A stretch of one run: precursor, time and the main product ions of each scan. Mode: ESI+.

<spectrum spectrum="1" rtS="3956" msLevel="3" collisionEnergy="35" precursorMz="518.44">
<mass>183.986 441.461 500.430</mass>
<rel>21 4 100</rel>
</spectrum>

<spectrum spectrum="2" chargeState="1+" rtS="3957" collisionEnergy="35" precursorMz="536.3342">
<mass>500.408 518.326</mass>
<rel>9 100</rel>
</spectrum>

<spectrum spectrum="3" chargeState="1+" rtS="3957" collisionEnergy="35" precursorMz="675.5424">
<mass>263.252 396.915 399.398 440.130 441.330 535.547 545.165 570.711 576.114 577.131 581.342 598.497 599.115 604.041 644.599 657.009 657.627</mass>
<rel>7 16 49 11 15 19 19 8 31 21 14 13 14 24 18 24 100</rel>
</spectrum>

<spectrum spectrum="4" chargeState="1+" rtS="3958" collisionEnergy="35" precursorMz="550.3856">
<mass>184.064 532.501</mass>
<rel>9 100</rel>
</spectrum>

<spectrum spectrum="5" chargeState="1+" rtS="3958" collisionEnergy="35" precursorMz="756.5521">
<mass>254.742 317.151 379.304 392.977 396.098 409.060 421.417 553.668 577.460 638.082 657.726 676.540 680.104 696.604 702.319 706.581 710.207 738.555</mass>
<rel>7 26 12 7 19 7 19 16 70 28 26 9 100 10 12 10 22 53</rel>
</spectrum>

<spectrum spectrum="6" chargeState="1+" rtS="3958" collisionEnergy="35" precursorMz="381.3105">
<mass>363.285 364.307</mass>
<rel>100 9</rel>
</spectrum>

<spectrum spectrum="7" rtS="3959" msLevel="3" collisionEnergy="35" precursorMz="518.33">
<mass>184.031 317.146 500.381</mass>
<rel>33 5 100</rel>
</spectrum>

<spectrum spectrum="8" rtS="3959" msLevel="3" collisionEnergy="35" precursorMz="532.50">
<mass>163.124 473.468</mass>
<rel>5 100</rel>
</spectrum>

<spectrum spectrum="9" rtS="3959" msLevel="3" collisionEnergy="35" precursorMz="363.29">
<mass>165.094 166.182 210.847 231.094 257.272 261.153 318.351 328.461 345.360 346.349</mass>
<rel>3 2 2 2 41 5 5 12 100 30</rel>
</spectrum>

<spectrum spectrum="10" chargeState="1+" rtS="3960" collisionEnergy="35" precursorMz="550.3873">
<mass>184.105 508.867 532.518 541.379</mass>
<rel>11 2 100 3</rel>
</spectrum>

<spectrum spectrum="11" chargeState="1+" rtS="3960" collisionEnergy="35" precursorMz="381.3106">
<mass>307.259 363.369</mass>
<rel>2 100</rel>
</spectrum>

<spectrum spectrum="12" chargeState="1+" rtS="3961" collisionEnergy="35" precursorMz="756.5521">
<mass>326.042 394.467 405.448 500.338 510.446 557.836 565.111 577.311 608.039 637.274 653.466 679.481 684.984 696.515 700.831 718.785 721.614 738.563</mass>
<rel>23 36 48 27 33 63 39 100 9 12 37 26 21 28 23 65 36 86</rel>
</spectrum>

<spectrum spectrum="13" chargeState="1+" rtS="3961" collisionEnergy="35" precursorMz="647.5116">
<mass>183.829 279.183 296.226 512.289 517.565 565.871 573.234 611.255 619.324 624.312 629.332 630.253</mass>
<rel>69 39 8 10 7 31 7 23 29 53 100 19</rel>
</spectrum>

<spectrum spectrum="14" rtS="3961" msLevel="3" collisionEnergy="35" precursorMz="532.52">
<mass>181.010 301.202 473.417 493.924 496.419 514.511</mass>
<rel>6 2 100 4 5 5</rel>
</spectrum>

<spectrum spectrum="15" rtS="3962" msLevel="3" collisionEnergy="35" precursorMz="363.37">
<mass>187.109 257.234 327.829 328.435 345.273 346.339</mass>
<rel>3 29 7 12 100 58</rel>
</spectrum>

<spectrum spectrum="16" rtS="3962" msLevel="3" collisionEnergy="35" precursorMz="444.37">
<mass>236.258 324.335 366.461 378.441 396.329 408.377 426.414</mass>
<rel>2 15 7 2 3 13 100</rel>
</spectrum>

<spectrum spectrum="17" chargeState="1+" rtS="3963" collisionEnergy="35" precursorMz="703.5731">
<mass>391.315 431.242 532.017 580.447 607.861 616.766 626.401 632.850 668.534 674.458 679.177 685.491 686.578</mass>
<rel>3 2 5 4 4 4 7 4 2 2 16 100 30</rel>
</spectrum>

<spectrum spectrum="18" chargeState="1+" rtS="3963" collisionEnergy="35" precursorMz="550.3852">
<mass>183.966 532.387</mass>
<rel>11 100</rel>
</spectrum>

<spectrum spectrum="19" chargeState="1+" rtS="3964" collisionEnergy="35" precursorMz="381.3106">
<mass>345.152 363.274 364.319</mass>
<rel>3 100 6</rel>
</spectrum>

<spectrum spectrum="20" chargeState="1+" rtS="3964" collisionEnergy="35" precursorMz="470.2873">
<mass>237.225 311.267 329.328 391.190 409.002 427.070 434.169 452.211 460.993 461.884</mass>
<rel>9 5 16 100 59 6 9 90 3 2</rel>
</spectrum>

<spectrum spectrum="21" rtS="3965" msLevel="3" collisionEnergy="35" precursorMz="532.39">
<mass>181.147 258.651 473.319</mass>
<rel>3 6 100</rel>
</spectrum>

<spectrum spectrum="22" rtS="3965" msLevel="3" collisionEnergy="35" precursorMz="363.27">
<mass>147.020 231.617 257.281 274.187 277.296 328.307 345.311 346.379</mass>
<rel>3 7 34 5 2 38 100 59</rel>
</spectrum>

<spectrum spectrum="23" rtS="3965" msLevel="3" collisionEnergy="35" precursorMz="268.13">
<mass>212.104 252.113</mass>
<rel>100 7</rel>
</spectrum>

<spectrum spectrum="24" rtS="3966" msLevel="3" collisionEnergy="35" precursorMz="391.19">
<mass>121.022 154.807 194.991 219.198 237.288 279.292 297.160 321.156 335.147 373.314</mass>
<rel>4 12 2 14 100 4 3 5 6 4</rel>
</spectrum>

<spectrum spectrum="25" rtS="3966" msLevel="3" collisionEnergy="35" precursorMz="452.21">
<mass>237.289 264.297 311.228 391.194 409.114 434.262 435.530</mass>
<rel>3 4 16 63 40 100 2</rel>
</spectrum>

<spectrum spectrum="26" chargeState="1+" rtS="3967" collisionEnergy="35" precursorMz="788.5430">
<mass>603.612</mass>
<rel>100</rel>
</spectrum>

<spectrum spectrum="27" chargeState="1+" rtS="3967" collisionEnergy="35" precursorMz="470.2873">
<mass>237.268 311.377 329.363 391.099 408.987 427.104 434.191 452.242 460.865 461.487</mass>
<rel>5 8 20 99 46 5 14 100 4 2</rel>
</spectrum>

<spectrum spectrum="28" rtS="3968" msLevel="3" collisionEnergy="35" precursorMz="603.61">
<mass>171.085 195.184 203.228 245.261 247.449 249.335 263.236 265.302 267.148 319.305 323.588 325.314 339.410 341.340 346.960 389.687 511.442 529.321</mass>
<rel>24 17 25 6 28 8 31 100 11 45 14 6 12 49 6 7 7 19</rel>
</spectrum>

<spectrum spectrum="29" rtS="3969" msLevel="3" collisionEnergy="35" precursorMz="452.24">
<mass>311.445 391.174 409.021 434.201 442.948</mass>
<rel>21 100 10 61 12</rel>
</spectrum>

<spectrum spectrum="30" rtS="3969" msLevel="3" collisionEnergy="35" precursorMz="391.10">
<mass>154.994 162.920 219.529 237.284 307.005 320.930 335.252</mass>
<rel>13 2 7 100 2 3 3</rel>
</spectrum>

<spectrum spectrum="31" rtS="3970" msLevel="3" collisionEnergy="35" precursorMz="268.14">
<mass>212.062 252.153</mass>
<rel>100 7</rel>
</spectrum>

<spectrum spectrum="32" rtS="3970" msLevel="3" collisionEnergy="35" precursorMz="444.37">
<mass>282.402 300.430 324.351 366.402 390.399 396.301 408.545 426.350</mass>
<rel>4 2 19 12 2 2 10 100</rel>
</spectrum>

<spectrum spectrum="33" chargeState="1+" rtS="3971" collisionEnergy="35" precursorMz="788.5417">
<mass>603.541</mass>
<rel>100</rel>
</spectrum>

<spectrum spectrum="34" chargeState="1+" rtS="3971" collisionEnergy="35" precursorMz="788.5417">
<mass>603.502 604.602 716.429 753.193</mass>
<rel>30 100 2 3</rel>
</spectrum>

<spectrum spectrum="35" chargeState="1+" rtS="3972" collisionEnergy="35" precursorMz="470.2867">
<mass>391.186 408.365 409.142 427.080 434.139 452.315</mass>
<rel>56 4 38 3 6 100</rel>
</spectrum>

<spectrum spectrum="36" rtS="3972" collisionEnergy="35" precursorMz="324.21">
<mass>212.236 268.176</mass>
<rel>2 100</rel>
</spectrum>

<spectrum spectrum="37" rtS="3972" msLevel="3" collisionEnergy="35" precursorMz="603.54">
<mass>245.198 247.411 249.400 263.008 265.252 266.994 310.005 319.518 529.605</mass>
<rel>55 41 48 75 100 58 13 99 36</rel>
</spectrum>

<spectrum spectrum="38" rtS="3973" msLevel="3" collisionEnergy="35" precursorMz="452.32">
<mass>237.322 298.449 311.229 362.390 391.193 394.433 405.460 408.981 434.217</mass>
<rel>2 2 29 4 57 3 3 24 100</rel>
</spectrum>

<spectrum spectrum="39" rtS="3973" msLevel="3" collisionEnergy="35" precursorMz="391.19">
<mass>126.984 154.938 219.087 237.235 253.128 306.966 321.227 373.042</mass>
<rel>3 6 7 100 3 3 2 9</rel>
</spectrum>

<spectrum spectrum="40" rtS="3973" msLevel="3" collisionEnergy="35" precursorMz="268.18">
<mass>212.053 252.034</mass>
<rel>100 8</rel>
</spectrum>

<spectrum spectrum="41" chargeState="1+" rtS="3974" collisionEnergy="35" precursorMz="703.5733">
<mass>520.191 603.395 626.552 657.387 665.290 685.522 695.146</mass>
<rel>3 3 5 2 5 100 2</rel>
</spectrum>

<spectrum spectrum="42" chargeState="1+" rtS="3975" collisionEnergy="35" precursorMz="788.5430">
<mass>603.494</mass>
<rel>100</rel>
</spectrum>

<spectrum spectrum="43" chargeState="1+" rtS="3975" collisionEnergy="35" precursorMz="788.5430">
<mass>603.505 604.580 692.421 771.242</mass>
<rel>40 100 3 4</rel>
</spectrum>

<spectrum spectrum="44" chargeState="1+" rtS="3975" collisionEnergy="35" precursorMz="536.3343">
<mass>371.743 450.382 451.410 501.379 518.464 519.458 528.180</mass>
<rel>2 3 5 3 29 100 2</rel>
</spectrum>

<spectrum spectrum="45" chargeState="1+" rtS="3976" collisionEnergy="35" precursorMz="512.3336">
<mass>184.088 407.358 417.259 453.512 494.357</mass>
<rel>22 3 3 4 100</rel>
</spectrum>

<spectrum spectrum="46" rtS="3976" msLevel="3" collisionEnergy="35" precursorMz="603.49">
<mass>175.214 218.915 228.034 247.022 249.366 265.282 267.072 319.405 321.256</mass>
<rel>64 12 48 22 16 100 12 52 15</rel>
</spectrum>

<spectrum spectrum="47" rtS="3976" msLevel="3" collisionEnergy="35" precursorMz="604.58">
<mass>188.960 204.970 245.503 266.463 320.387 330.932 530.695 568.765</mass>
<rel>40 56 32 17 78 85 100 40</rel>
</spectrum>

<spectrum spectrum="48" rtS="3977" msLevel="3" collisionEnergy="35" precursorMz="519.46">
<mass>184.060 185.109 344.944 501.410</mass>
<rel>12 4 4 100</rel>
</spectrum>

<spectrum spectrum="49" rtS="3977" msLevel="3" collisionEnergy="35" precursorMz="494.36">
<mass>163.124 219.370 237.221 281.429 310.160 311.290 417.232 433.380 434.499 476.424</mass>
<rel>10 4 10 36 8 100 91 12 9 74</rel>
</spectrum>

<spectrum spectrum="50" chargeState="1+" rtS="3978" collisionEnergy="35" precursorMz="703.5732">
<mass>545.836 613.390 626.595 627.336 643.018 671.470 684.996 685.620 691.240</mass>
<rel>3 5 2 2 2 6 10 100 5</rel>
</spectrum>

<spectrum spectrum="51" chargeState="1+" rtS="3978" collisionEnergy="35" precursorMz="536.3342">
<mass>500.368 518.362</mass>
<rel>4 100</rel>
</spectrum>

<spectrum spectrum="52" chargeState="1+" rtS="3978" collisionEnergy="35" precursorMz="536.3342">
<mass>519.305</mass>
<rel>100</rel>
</spectrum>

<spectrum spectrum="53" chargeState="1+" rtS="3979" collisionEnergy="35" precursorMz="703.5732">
<mass>306.151 315.157 409.311 447.091 473.921 484.382 519.101 544.594 566.409 583.381 603.851 665.486 669.410 686.523 687.685 688.767</mass>
<rel>7 6 9 29 21 8 10 48 10 2 5 4 10 94 100 5</rel>
</spectrum>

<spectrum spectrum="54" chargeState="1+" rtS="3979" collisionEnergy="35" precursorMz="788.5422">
<mass>602.962 603.690 604.561 691.192 751.005</mass>
<rel>5 27 100 3 2</rel>
</spectrum>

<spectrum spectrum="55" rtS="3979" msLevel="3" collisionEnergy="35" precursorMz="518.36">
<mass>184.099 500.470</mass>
<rel>23 100</rel>
</spectrum>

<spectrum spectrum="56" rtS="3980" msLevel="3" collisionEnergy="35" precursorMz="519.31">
<mass>184.190 185.078 501.462</mass>
<rel>17 7 100</rel>
</spectrum>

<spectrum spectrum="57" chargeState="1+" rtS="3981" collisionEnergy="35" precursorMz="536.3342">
<mass>500.360 518.374</mass>
<rel>3 100</rel>
</spectrum>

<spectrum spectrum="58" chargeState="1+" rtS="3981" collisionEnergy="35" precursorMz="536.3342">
<mass>501.522 518.331 519.378</mass>
<rel>3 13 100</rel>
</spectrum>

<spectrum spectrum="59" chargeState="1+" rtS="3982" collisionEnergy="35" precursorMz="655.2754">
<mass>523.451 524.368 537.300 565.489 577.407 582.404 583.452 595.382 596.394 597.456 637.404 638.415</mass>
<rel>5 3 5 5 6 13 6 21 100 32 27 6</rel>
</spectrum>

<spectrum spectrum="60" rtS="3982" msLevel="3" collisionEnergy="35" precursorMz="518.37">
<mass>184.076 500.374</mass>
<rel>24 100</rel>
</spectrum>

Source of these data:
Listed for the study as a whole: food metagenome, blank sample
Mass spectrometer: LTQ-FT (Thermo Fisher Scientific)
Sample: food: Bread; organism: food metagenome
Dataset: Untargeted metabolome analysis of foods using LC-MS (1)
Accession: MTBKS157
